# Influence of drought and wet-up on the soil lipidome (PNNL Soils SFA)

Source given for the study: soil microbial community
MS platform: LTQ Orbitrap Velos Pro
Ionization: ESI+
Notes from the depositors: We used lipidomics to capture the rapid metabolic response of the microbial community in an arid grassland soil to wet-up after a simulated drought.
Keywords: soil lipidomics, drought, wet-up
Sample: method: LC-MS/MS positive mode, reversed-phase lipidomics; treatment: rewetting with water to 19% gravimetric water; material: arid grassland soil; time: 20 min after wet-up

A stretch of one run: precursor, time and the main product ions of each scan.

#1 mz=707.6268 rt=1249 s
low abundance, 0-5%: 184.0283; 384.3250; 426.4507; 552.6147; 566.6801; 648.6896
less abundant, 5-30%: 338.3153; 367.3078; 425.3902; 689.6793
abundant, 30-100%: 366.3250

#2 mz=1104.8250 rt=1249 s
low abundance, 0-5%: 99.0436; 101.0593; 129.0543
abundant, 30-100%: 1104.8262

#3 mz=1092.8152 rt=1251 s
less abundant, 5-30%: 1092.0476
abundant, 30-100%: 1092.9673

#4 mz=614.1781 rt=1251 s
less abundant, 5-30%: 147.0652; 149.0446; 151.0414; 222.0843; 224.0813; 266.9978; 267.9987; 268.9955; 281.0502; 282.0512; 283.0476; 284.0475; 285.0087; 286.0089; 287.0058; 301.0579; 355.0689; 356.0699; 402.9812; 403.9810; 404.9792; 417.0341; 419.0314
abundant, 30-100%: 221.0838; 223.0803; 357.0668; 358.0670; 359.0646

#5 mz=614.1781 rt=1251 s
low abundance, 0-5%: 221.0403; 222.0312; 223.0505; 269.0627; 284.0074; 285.0767; 374.0851; 375.1039; 419.0425
less abundant, 5-30%: 283.0147; 355.0648; 356.0949; 373.0882; 581.0743; 597.0201
abundant, 30-100%: 357.0684; 358.0769; 359.0602

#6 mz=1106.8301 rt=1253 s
abundant, 30-100%: 1106.2755; 1106.9756

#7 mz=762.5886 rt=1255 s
low abundance, 0-5%: 482.4827; 500.4081; 744.7291
less abundant, 5-30%: 185.0125; 186.0383; 498.4785
abundant, 30-100%: 183.9919

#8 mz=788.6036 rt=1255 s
low abundance, 0-5%: 505.3448
less abundant, 5-30%: 186.0657; 770.8837
abundant, 30-100%: 184.0020; 184.9888

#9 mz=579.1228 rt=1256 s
low abundance, 0-5%: 297.2671; 385.3342
less abundant, 5-30%: 188.1220; 222.1731; 223.1107; 251.3015; 281.0730; 282.2485; 283.0954; 308.2751; 312.2877; 315.1111; 344.2496; 355.9924; 358.2262; 415.1218; 416.1427; 454.1955; 491.2273; 502.0364; 550.6417; 562.9891
abundant, 30-100%: 221.1517; 355.0775; 357.1093; 417.2100; 560.6343; 561.6306

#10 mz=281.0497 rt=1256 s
low abundance, 0-5%: 114.0860; 137.0856; 149.1601; 165.1994; 170.0968; 190.1836; 193.2180; 219.2601; 238.2190; 248.9808; 253.1449; 262.2733; 264.9728
less abundant, 5-30%: 123.0841; 125.1357; 147.0700; 167.2079; 183.0846; 225.2679; 246.2881
abundant, 30-100%: 245.1830; 263.2219; 264.2588

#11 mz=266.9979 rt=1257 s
less abundant, 5-30%: 95.1101; 165.1110; 195.0520; 212.9910; 231.0118; 248.1375; 252.9212
abundant, 30-100%: 249.1299; 250.9876

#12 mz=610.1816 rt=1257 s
low abundance, 0-5%: 326.9649; 344.9754; 418.9942
less abundant, 5-30%: 147.0652; 149.0444; 239.0942; 266.9984; 281.0503; 285.0088; 299.0609; 400.9836; 415.0355
abundant, 30-100%: 221.0838; 355.0690

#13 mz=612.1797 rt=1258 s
low abundance, 0-5%: 151.0408; 286.0085; 328.9629; 400.9824; 415.0358; 491.0524
less abundant, 5-30%: 147.0652; 149.0444; 222.0842; 223.0802; 239.0940; 266.9985; 267.9981; 268.9953; 281.0504; 282.0506; 283.0473; 285.0087; 287.0057; 299.0605; 301.0583; 401.9830; 402.9818; 417.0340
abundant, 30-100%: 221.0837; 355.0690; 356.0696; 357.0667

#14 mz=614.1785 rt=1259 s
less abundant, 5-30%: 147.0650; 149.0446; 149.0617; 151.0412; 221.0841; 222.0843; 223.0804; 266.9978; 267.9984; 268.9956; 269.9957; 281.0503; 282.0495; 283.0475; 285.0087; 285.0453; 287.0056; 301.0580; 355.0690; 356.0696; 402.9819; 403.9812; 404.9785; 417.0331; 419.0317
abundant, 30-100%: 357.0668; 358.0667; 359.0648

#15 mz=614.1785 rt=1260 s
low abundance, 0-5%: 224.0636; 267.9383; 269.0047; 283.0046; 284.9705; 374.0588
less abundant, 5-30%: 223.0496; 355.0524; 356.0470; 373.0691; 375.0482; 581.1171; 596.9547
abundant, 30-100%: 357.0237; 358.0215; 359.0136

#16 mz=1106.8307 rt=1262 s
less abundant, 5-30%: 1106.2238
abundant, 30-100%: 1106.9196

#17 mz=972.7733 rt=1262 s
low abundance, 0-5%: 111.0438; 115.0750; 143.0701
abundant, 30-100%: 972.7727

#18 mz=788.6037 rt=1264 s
low abundance, 0-5%: 770.7247
less abundant, 5-30%: 184.9948; 186.0952
abundant, 30-100%: 184.0030

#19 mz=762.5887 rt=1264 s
low abundance, 0-5%: 478.3629; 480.4634; 484.5288; 496.4632; 498.5048; 500.3660; 600.5818
less abundant, 5-30%: 185.0128; 186.0047; 502.4512; 744.7847
abundant, 30-100%: 184.0012

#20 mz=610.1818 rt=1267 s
low abundance, 0-5%: 326.9649; 344.9757; 418.9936; 489.0551
less abundant, 5-30%: 147.0652; 149.0445; 239.0943; 266.9984; 281.0502; 285.0087; 299.0609; 400.9838; 415.0355
abundant, 30-100%: 221.0838; 355.0690

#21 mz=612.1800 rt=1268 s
low abundance, 0-5%: 151.0411; 300.0605; 346.9727; 415.0358
less abundant, 5-30%: 147.0652; 149.0444; 222.0841; 223.0802; 239.0936; 266.9981; 267.9986; 268.9951; 281.0503; 282.0501; 283.0476; 285.0087; 286.0090; 287.0060; 299.0607; 301.0576; 400.9822; 401.9846; 402.9812; 417.0343
abundant, 30-100%: 221.0837; 355.0689; 356.0698; 357.0668

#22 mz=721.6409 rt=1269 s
low abundance, 0-5%: 185.0766; 265.2520; 352.2842; 366.2997; 398.3254; 411.3571; 440.3918
less abundant, 5-30%: 116.0702; 184.0730; 381.3184; 439.3886
abundant, 30-100%: 380.3152; 721.6434

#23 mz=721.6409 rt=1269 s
low abundance, 0-5%: 185.0062; 366.3523; 411.3445; 440.4180; 565.5901; 566.5732; 662.6992; 702.7894
less abundant, 5-30%: 184.0256; 352.3030; 381.3210; 398.3384; 439.4272; 703.6885
abundant, 30-100%: 380.3499

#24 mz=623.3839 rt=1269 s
low abundance, 0-5%: 399.1342; 588.5528; 623.3861
less abundant, 5-30%: 455.1969; 567.3217
abundant, 30-100%: 511.2591

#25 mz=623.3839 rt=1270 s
low abundance, 0-5%: 567.9247
less abundant, 5-30%: 511.2861; 605.6071; 606.5779
abundant, 30-100%: 567.3237

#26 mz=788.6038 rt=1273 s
low abundance, 0-5%: 505.3090; 663.8225
less abundant, 5-30%: 185.9879; 564.4126; 770.6174
abundant, 30-100%: 183.9831; 184.9955

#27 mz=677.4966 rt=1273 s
low abundance, 0-5%: 379.3912; 536.4952; 633.3541
less abundant, 5-30%: 658.6204; 659.6057
abundant, 30-100%: 150.9839

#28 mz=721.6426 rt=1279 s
low abundance, 0-5%: 366.3118; 378.3187; 440.4117; 662.5729
less abundant, 5-30%: 381.3225; 398.3096; 439.4291
abundant, 30-100%: 380.3069

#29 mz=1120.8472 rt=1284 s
low abundance, 0-5%: 143.0700
abundant, 30-100%: 1120.8453

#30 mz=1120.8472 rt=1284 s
abundant, 30-100%: 1120.2581; 1120.9647

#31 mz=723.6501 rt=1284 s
low abundance, 0-5%: 117.0736; 129.1019; 265.2520; 266.2556; 366.2998; 367.3026; 378.2988; 379.3040; 398.3255; 399.3295; 411.3565; 441.3949
less abundant, 5-30%: 116.0702; 382.3213; 439.3884; 440.3921
abundant, 30-100%: 380.3153; 381.3184; 723.6502

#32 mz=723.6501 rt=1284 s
low abundance, 0-5%: 705.7523
less abundant, 5-30%: 382.4641; 398.4254; 399.4456; 439.5278; 440.5146; 663.7483
abundant, 30-100%: 380.4373; 381.4033

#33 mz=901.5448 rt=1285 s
low abundance, 0-5%: 855.6742; 884.6300
less abundant, 5-30%: 873.5974; 882.9329
abundant, 30-100%: 605.2828; 623.2704; 883.5872

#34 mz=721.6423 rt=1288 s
low abundance, 0-5%: 350.1912; 366.2772; 378.3597; 398.4035; 703.6747
less abundant, 5-30%: 184.0026; 381.3047; 439.3959; 440.4449; 566.5731; 662.5414
abundant, 30-100%: 380.3073

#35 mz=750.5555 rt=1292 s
less abundant, 5-30%: 139.8397; 185.0764; 230.8297; 252.1320; 256.9421; 396.0699; 430.2920; 463.8687; 486.3770; 552.3121; 611.3354; 679.3545; 721.6740; 744.9385
abundant, 30-100%: 184.0731; 488.4023; 495.2549; 498.3770; 500.3930; 551.3277; 607.3900

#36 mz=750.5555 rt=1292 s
low abundance, 0-5%: 184.0852; 396.2946; 468.3734; 470.4435; 480.5246; 482.4276; 486.3875; 487.3566; 488.3904; 609.7114; 690.8444; 692.7941; 731.7009; 733.4279
less abundant, 5-30%: 498.4816; 500.4880; 607.3357; 732.6477
abundant, 30-100%: 663.4373

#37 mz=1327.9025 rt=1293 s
low abundance, 0-5%: 383.2191; 662.8510; 666.5107
less abundant, 5-30%: 439.2802; 440.3542; 495.3149; 496.3819; 497.3888; 551.3770; 552.4505; 553.3824; 607.4940; 609.4718
abundant, 30-100%: 608.4335; 663.5385; 664.5033; 665.4850

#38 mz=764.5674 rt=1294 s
low abundance, 0-5%: 124.9994
less abundant, 5-30%: 102.1272; 185.0763; 186.0771
abundant, 30-100%: 184.0728

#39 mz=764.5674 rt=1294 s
low abundance, 0-5%: 482.4240; 493.4677; 501.3608; 512.5089; 514.5085; 607.5467; 623.5639; 728.7818
less abundant, 5-30%: 186.0947; 500.4555; 609.7438; 746.0059; 746.8043
abundant, 30-100%: 183.9799; 185.0299

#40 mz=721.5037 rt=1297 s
less abundant, 5-30%: 125.0748; 154.9598; 176.1122; 189.0968; 211.1073; 228.2294; 236.7980; 274.2611; 383.1244; 439.1701; 439.3856; 472.5707; 493.1611; 494.2136; 495.2530; 496.2348; 536.1176; 551.3124; 566.5261; 586.6993; 607.3813; 667.3865; 677.9047
abundant, 30-100%: 184.0726; 380.3159

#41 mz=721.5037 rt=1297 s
low abundance, 0-5%: 276.3172; 287.1072; 322.3576; 366.3308; 394.6718; 411.3290; 421.3893; 425.2592; 481.3649; 563.1203; 564.7676; 597.4482; 685.5488; 692.0038
less abundant, 5-30%: 184.0260; 378.2780; 381.4152; 398.3763; 437.3889; 439.4584; 565.6549; 580.6533; 662.4669; 663.5120; 702.7248
abundant, 30-100%: 380.2715; 566.6019; 703.5944

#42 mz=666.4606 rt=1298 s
low abundance, 0-5%: 260.2367; 327.0560; 359.8264; 383.1236; 551.2956; 553.7144; 630.5958; 666.4549
less abundant, 5-30%: 278.2458; 440.2034; 441.2094; 442.2113; 495.2402; 552.3351; 609.3947; 610.3985; 648.5882
abundant, 30-100%: 496.2692; 497.2708; 498.2735; 553.3333; 554.3364

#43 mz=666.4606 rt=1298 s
low abundance, 0-5%: 552.6085; 608.5413
less abundant, 5-30%: 553.4002; 554.3856; 648.6542
abundant, 30-100%: 609.4810; 610.4249

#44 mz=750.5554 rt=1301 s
low abundance, 0-5%: 349.3558; 368.7323; 411.4534; 423.7296; 468.3727; 470.4413; 486.5291; 488.4794; 518.3749; 581.6134; 625.6440; 679.3771; 690.6711; 692.6549; 731.4028
less abundant, 5-30%: 184.0506; 480.3839; 482.4443; 498.4393; 500.3759; 607.4400; 609.6339; 733.5889
abundant, 30-100%: 663.4578; 732.6198

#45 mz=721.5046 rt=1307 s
less abundant, 5-30%: 92.8990; 93.0390; 116.0697; 185.0756; 294.2619; 335.2152; 439.3892; 580.5386; 601.9584; 657.4117; 709.5207
abundant, 30-100%: 184.0729; 380.3156; 566.5190

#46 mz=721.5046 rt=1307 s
low abundance, 0-5%: 193.9787; 291.1208; 437.4143; 451.4318; 537.6359; 597.5367; 663.8214; 667.6463; 686.6282; 698.3886
less abundant, 5-30%: 184.0903; 378.3530; 398.3439; 439.3351; 552.5521; 579.7701; 581.3681; 653.2140; 661.5771; 665.3833; 685.5740; 689.7821
abundant, 30-100%: 380.3795; 565.4540; 566.5783; 580.6094; 702.6897; 703.6923

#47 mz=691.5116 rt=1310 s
less abundant, 5-30%: 150.0770; 165.0966
abundant, 30-100%: 151.0610; 164.0925

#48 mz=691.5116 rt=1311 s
low abundance, 0-5%: 150.0012
less abundant, 5-30%: 164.9940; 523.4815; 550.5980; 672.5967; 673.7200
abundant, 30-100%: 150.9765; 164.0075

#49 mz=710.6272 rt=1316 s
low abundance, 0-5%: 366.3127; 691.8752
less abundant, 5-30%: 486.4638; 489.4454; 692.6952
abundant, 30-100%: 488.4614

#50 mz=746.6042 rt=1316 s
low abundance, 0-5%: 384.4280; 506.4231; 563.5879; 583.7434; 604.5864; 710.6568; 727.6271; 729.7141
less abundant, 5-30%: 584.5891; 605.6019; 648.6225; 728.6514
abundant, 30-100%: 183.9999; 591.5698

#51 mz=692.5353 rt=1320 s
low abundance, 0-5%: 165.0842; 165.0967
less abundant, 5-30%: 164.0926
abundant, 30-100%: 692.5353
